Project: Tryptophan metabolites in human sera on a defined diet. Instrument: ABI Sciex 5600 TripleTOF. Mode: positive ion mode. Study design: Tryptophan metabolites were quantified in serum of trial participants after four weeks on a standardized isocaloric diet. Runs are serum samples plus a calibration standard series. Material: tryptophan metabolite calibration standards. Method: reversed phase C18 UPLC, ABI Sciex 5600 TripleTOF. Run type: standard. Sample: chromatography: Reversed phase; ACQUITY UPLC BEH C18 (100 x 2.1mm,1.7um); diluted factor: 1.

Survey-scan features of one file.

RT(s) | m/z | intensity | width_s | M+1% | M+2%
262 | 206.047 | 1.5e2 | 37 | - | -
262 | 163.130 | 8.4e1 | 57 | - | -
262 | 185.137 | 7.6e1 | 21 | - | -
262 | 111.091 | 6.5e1 | 34 | - | -
262 | 99.088 | 5.1e1 | 18 | - | -
262 | 327.118 | 4.7e1 | 14 | - | -
267 | 160.978 | 1.3e2 | 46 | - | -
267 | 75.050 | 5.9e1 | 55 | - | -
269 | 278.945 | 1.8e2 | 18 | - | -
269 | 336.170 | 1.8e2 | 14 | - | -
269 | 185.947 | 1.8e2 | 21 | - | -
269 | 148.056 | 1.7e2 | 9 | - | -
269 | 91.512 | 1.5e2 | 32 | - | -
269 | 144.996 | 1.5e2 | 23 | - | -
269 | 140.977 | 1.4e2 | 28 | - | -
269 | 209.965 | 1.3e2 | 39 | - | -
269 | 235.124 | 9.8e1 | 14 | - | -
269 | 104.964 | 9.6e1 | 83 | - | -
269 | 161.112 | 7.6e1 | 18 | - | -
272 | 218.892 | 1.7e2 | 69 | - | -
272 | 197.932 | 1.2e2 | 23 | - | -
272 | 169.104 | 1.0e2 | 21 | - | -
272 | 109.075 | 9.4e1 | 9 | - | -
272 | 113.044 | 9.3e1 | 34 | - | -
272 | 153.144 | 6.8e1 | 25 | - | -
272 | 53.942 | 5.1e1 | 55 | - | -
274 | 192.160 | 2.1e2 | 14 | - | -
274 | 225.116 | 2.0e2 | 16 | - | -
274 | 144.116 | 1.9e2 | 23 | - | -
274 | 97.962 | 1.8e2 | 18 | - | -
274 | 137.977 | 1.8e2 | 21 | - | -
274 | 367.345 | 1.6e2 | 32 | - | -
274 | 215.998 | 1.6e2 | 55 | - | -
274 | 138.070 | 1.4e2 | 23 | - | -
274 | 124.098 | 1.2e2 | 34 | - | -
274 | 223.088 | 1.1e2 | 14 | - | -
274 | 191.043 | 6.9e1 | 18 | - | -
274 | 91.018 | 6.7e1 | 16 | - | -
274 | 174.132 | 5.3e1 | 46 | - | -
274 | 172.152 | 3.9e1 | 16 | - | -
276 | 83.946 | 1.2e2 | 41 | - | -
276 | 70.070 | 5.8e1 | 18 | - | -
276 | 184.983 | 5.6e1 | 23 | - | -
276 | 132.016 | 5.3e1 | 23 | - | -
276 | 88.083 | 5.2e1 | 25 | - | -
276 | 123.128 | 4.6e1 | 18 | - | -
278 | 96.668 | 2.3e2 | 12 | - | -
278 | 464.497 | 2.3e2 | 18 | - | -
278 | 245.885 | 2.2e2 | 18 | - | -
278 | 138.001 | 2.2e2 | 16 | - | -
278 | 193.144 | 2.2e2 | 37 | - | -
278 | 217.027 | 2.2e2 | 16 | - | -
278 | 165.107 | 2.1e2 | 14 | - | -
278 | 185.112 | 2.1e2 | 12 | - | -
278 | 276.941 | 2.1e2 | 16 | - | -
278 | 135.007 | 2.0e2 | 11 | - | -
278 | 207.972 | 2.0e2 | 12 | - | -
278 | 290.894 | 1.7e2 | 21 | - | -
278 | 214.920 | 1.6e2 | 71 | - | -
278 | 383.342 | 1.6e2 | 23 | - | -
278 | 130.098 | 1.5e2 | 44 | - | -
278 | 392.338 | 1.5e2 | 32 | - | -
278 | 120.091 | 1.4e2 | 9 | - | -
278 | 157.100 | 1.3e2 | 23 | - | -
278 | 100.120 | 1.2e2 | 14 | - | -
278 | 217.184 | 1.2e2 | 28 | - | -
278 | 142.100 | 1.2e2 | 115 | - | -
278 | 157.146 | 1.2e2 | 14 | - | -
278 | 108.971 | 1.2e2 | 25 | - | -
278 | 135.939 | 1.2e2 | 44 | - | -
278 | 171.094 | 1.2e2 | 30 | - | -
278 | 373.149 | 1.1e2 | 30 | - | -
278 | 156.082 | 1.1e2 | 37 | - | -
278 | 173.999 | 9.3e1 | 39 | - | -
278 | 227.165 | 8.9e1 | 32 | - | -
278 | 224.095 | 8.8e1 | 28 | - | -
278 | 251.190 | 7.4e1 | 14 | - | -
278 | 150.143 | 7.2e1 | 41 | - | -
278 | 133.977 | 6.8e1 | 9 | - | -
278 | 105.081 | 6.6e1 | 14 | - | -
281 | 132.114 | 9.6e1 | 21 | - | -
283 | 253.983 | 1.1e2 | 32 | - | -
283 | 211.131 | 1.1e2 | 18 | - | -
283 | 267.016 | 1.0e2 | 51 | - | -
283 | 172.880 | 8.4e1 | 28 | - | -
283 | 171.162 | 6.2e1 | 23 | - | -
283 | 108.053 | 5.6e1 | 30 | - | -
288 | 327.242 | 2.2e2 | 14 | - | -
288 | 260.966 | 1.2e2 | 11 | - | -
288 | 105.964 | 1.0e2 | 11 | - | -
288 | 177.074 | 1.0e2 | 23 | - | -
288 | 127.985 | 9.4e1 | 23 | - | -
288 | 107.058 | 9.2e1 | 48 | - | -
288 | 202.130 | 7.3e1 | 28 | - | -
288 | 72.085 | 7.1e1 | 28 | - | -
288 | 114.065 | 6.8e1 | 23 | - | -
288 | 133.114 | 6.6e1 | 25 | - | -
288 | 237.939 | 5.9e1 | 18 | - | -
290 | 171.118 | 2.1e2 | 30 | - | -
290 | 171.099 | 1.1e2 | 39 | - | -
